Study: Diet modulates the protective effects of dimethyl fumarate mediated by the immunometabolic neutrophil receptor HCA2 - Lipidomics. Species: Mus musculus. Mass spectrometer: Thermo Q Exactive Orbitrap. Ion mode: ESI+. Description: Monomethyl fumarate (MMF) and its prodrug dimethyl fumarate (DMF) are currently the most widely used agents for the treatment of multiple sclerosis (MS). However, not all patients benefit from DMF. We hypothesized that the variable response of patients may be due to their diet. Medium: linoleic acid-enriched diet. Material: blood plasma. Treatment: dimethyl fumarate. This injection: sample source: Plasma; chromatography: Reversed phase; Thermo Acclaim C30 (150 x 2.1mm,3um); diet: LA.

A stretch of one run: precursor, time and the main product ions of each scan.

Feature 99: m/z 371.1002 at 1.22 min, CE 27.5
strong (>30%): 89.0600 133.0865
medium (5-30%): 191.0412 177.1127 250.9942 91.9545 130.0860 80.9481 82.9265 112.8726 58.9446

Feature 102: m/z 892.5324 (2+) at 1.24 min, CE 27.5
strong (>30%): 1745.9585 1744.9594
medium (5-30%): 133.0838 1746.9557 1743.9718 177.1099 193.9958
weak (<5%): 193.8841

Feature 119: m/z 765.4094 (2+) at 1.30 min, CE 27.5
strong (>30%): 765.4194
weak (<5%): 1507.8478 1508.8474

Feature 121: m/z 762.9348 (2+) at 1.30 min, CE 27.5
strong (>30%): 133.0863 1125.1176 1124.6161 1287.7177 481.2640 1331.7458 1243.6921 525.2899
medium (5-30%): 1199.6625 393.2105 1375.7697 437.2368 349.1844 569.3162 1125.6176 305.1582 177.1125 1155.6340 613.3423 261.1324 917.4916 111.0444 1244.6979 873.4655 1288.7223 961.5244 131.0706 217.1050 1111.6174 1332.7504 1005.5500 785.4108 1049.5765 657.3704 829.4380 113.0600

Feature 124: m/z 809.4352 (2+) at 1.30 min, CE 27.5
strong (>30%): 809.4459
weak (<5%): 1595.8982

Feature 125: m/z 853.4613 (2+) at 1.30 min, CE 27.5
strong (>30%): 853.4719
weak (<5%): 1683.9554

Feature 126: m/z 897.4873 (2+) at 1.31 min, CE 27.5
strong (>30%): 897.4988
weak (<5%): 1772.0010

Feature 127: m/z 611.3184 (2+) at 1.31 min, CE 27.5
strong (>30%): 611.3273
medium (5-30%): 897.4990 897.9992 1199.6642
weak (<5%): 89.0599 133.0864 1200.6670 87.0444 99.7223

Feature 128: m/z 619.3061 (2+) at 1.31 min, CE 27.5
strong (>30%): 1199.6655
medium (5-30%): 1200.6665 133.2960
weak (<5%): 89.0589

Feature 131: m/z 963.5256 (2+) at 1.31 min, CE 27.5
strong (>30%): 963.5377
weak (<5%): 1904.0857

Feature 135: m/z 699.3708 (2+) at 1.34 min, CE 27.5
strong (>30%): 699.3797
weak (<5%): 1375.7708 1376.7679

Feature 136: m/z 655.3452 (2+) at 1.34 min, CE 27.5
strong (>30%): 655.3535
weak (<5%): 1287.7183 133.0864 963.5436 1288.7170 964.0366

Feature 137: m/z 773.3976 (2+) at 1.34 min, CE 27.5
strong (>30%): 1508.8517 1507.8484 773.4064
medium (5-30%): 1509.8518
weak (<5%): 167.6503 167.5387

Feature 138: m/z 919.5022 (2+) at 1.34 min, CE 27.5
strong (>30%): 919.5115
weak (<5%): 1816.0347

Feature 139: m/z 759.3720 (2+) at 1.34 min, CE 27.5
strong (>30%): 1479.7964 759.3784
medium (5-30%): 1480.7985 164.4210

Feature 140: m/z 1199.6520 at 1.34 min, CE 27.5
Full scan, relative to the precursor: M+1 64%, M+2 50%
strong (>30%): 1199.6642
weak (<5%): 91.9540 91.9481

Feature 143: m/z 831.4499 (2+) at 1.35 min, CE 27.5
strong (>30%): 831.4585
weak (<5%): 1639.9272

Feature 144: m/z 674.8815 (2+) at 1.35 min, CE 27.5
strong (>30%): 133.0863 1111.6146
medium (5-30%): 1155.6398 481.2635 177.1127 437.2368 525.2900 1199.6678 393.2109 1067.5811 349.1834 305.1577 1023.5596 261.1314 1171.6097 111.0447 1128.5870 1127.5846 1172.6167 95.0494 497.2380 1083.5553 917.4965 113.0599 453.2112 1215.6348 131.0706 993.0377 569.3157 365.1581 1216.6450 217.1055 1084.5618 979.5303 409.1862 155.0703

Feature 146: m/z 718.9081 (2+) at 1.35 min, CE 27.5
strong (>30%): 133.0863 1199.6635 1243.6873 481.2627 1155.6403
medium (5-30%): 525.2891 437.2372 1287.7164 393.2102 349.1842 177.1126 1111.6112 569.3143 305.1576 261.1313 1067.5785 111.0443 1059.0782 1058.5852 217.1051 1259.6581 1215.6411 1172.6123 453.2107 1216.6399 131.0707 1171.6136 873.4651 1005.5433 829.4464 155.0704 785.4177 365.1584 409.1842 613.3406 1260.6666

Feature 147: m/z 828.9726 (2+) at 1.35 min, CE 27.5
strong (>30%): 133.0863 1419.7975 525.2909 1463.8197 569.3158 1331.7402 1375.7684 481.2638 437.2379 1507.8519 613.3424 1287.7130 393.2096
medium (5-30%): 657.3668 349.1841 177.1130 1243.6848 1618.9108 1005.5447 917.4955 1199.6669 305.1580 873.4709 961.5226 1617.8801 701.3958 1436.7870 1224.1871 1093.5946 1619.8638 1269.7062 1137.6299 785.4094 1181.6616 1049.5673 1347.7183

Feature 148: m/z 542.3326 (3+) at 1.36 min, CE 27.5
strong (>30%): 347.0623 133.0857 907.4713 1304.5907 692.1617 835.1378 296.9202 176.0662 177.1118 175.9229
medium (5-30%): 136.7770

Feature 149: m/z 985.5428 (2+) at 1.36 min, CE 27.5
strong (>30%): 985.5516
weak (<5%): 1948.1193 1932.0769 500.2279

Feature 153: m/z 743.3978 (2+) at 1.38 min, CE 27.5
strong (>30%): 743.4062
weak (<5%): 1463.8251 133.0866

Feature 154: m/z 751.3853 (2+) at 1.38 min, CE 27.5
strong (>30%): 1463.8230 751.3932
medium (5-30%): 1464.8237 162.6471
weak (<5%): 133.0847

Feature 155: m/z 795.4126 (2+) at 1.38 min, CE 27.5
strong (>30%): 1551.8756 795.4196
medium (5-30%): 1552.8745 172.4308

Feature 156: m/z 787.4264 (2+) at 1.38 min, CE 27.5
strong (>30%): 787.4324
weak (<5%): 1551.8796

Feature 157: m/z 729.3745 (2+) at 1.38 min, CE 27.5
strong (>30%): 1419.7968 729.3799
medium (5-30%): 1420.7949 157.7553 133.0863

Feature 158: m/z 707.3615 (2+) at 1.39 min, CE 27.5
strong (>30%): 1375.7709 707.3672
medium (5-30%): 1376.7701 133.0863 152.8635

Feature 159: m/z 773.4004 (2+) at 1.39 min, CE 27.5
strong (>30%): 1507.8485 773.4065
medium (5-30%): 1508.8488
weak (<5%): 167.5391

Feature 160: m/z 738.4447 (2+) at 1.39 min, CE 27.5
strong (>30%): 133.0863
medium (5-30%): 177.1126 1437.7727 1436.7762 155.0706 131.0707 283.1752 111.0444 239.1494 137.0603 327.2032 1435.7740 113.0601
weak (<5%): 175.0973 1438.7610 287.1490 199.0976 243.1243 375.2042 331.1757 195.1231 221.1393

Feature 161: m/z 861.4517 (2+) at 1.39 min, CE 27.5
strong (>30%): 1683.9564 861.4594
medium (5-30%): 1684.9447 187.1063

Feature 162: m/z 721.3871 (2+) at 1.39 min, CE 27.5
strong (>30%): 721.3931
weak (<5%): 1419.7988 133.0865 1420.7820

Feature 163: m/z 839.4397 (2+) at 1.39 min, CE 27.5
strong (>30%): 1640.9310 1639.9332 839.4460
medium (5-30%): 1641.9117 182.3255
weak (<5%): 182.2142

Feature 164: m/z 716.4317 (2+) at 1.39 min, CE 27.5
strong (>30%): 133.0864
medium (5-30%): 177.1127 1393.7457 1392.7532 131.0710 111.0444 155.0704 283.1761 113.0599 195.1229 137.0599 239.1497 175.0969 1394.7428 327.2032
weak (<5%): 331.1780 199.0974 99.0446 287.1503 243.1238 371.2286 221.1396 419.2274 375.2016

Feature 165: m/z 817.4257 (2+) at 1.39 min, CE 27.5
strong (>30%): 1595.9022 817.4359 1596.8975
weak (<5%): 177.3242

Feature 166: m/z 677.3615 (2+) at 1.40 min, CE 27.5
strong (>30%): 677.3666
weak (<5%): 133.0864 1331.7423 177.1134 1332.7310 111.0447

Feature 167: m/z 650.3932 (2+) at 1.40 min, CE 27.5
strong (>30%): 133.0864
medium (5-30%): 177.1127 1261.6709 1260.6720 155.0709 111.0445 95.0494 239.1496 243.1237 131.0707 195.1235 283.1761 199.0970 137.0603 113.0601
weak (<5%): 327.2029 175.0970 91.9531 157.0868 1259.6578 287.1500 221.1392 1262.6582 331.1769 371.2295 117.0920

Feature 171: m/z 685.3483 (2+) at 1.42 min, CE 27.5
strong (>30%): 1331.7439
medium (5-30%): 685.3537 1332.7463 133.0846 147.9710
weak (<5%): 177.1126

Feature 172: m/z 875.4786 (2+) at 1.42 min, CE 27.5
strong (>30%): 875.4852
weak (<5%): 1727.9863 133.0858 1711.9772

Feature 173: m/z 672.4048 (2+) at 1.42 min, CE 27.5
strong (>30%): 133.0863 177.1126
medium (5-30%): 1305.6984 1304.6918 155.0705 131.0705 111.0443 239.1490 95.0493 243.1242 195.1237 283.1755 99.0444 287.1498 199.0968 137.0600 331.1765 113.0600
weak (<5%): 175.0972 371.2284 327.2022 157.0865 151.0972 375.2043 221.1398 117.0917
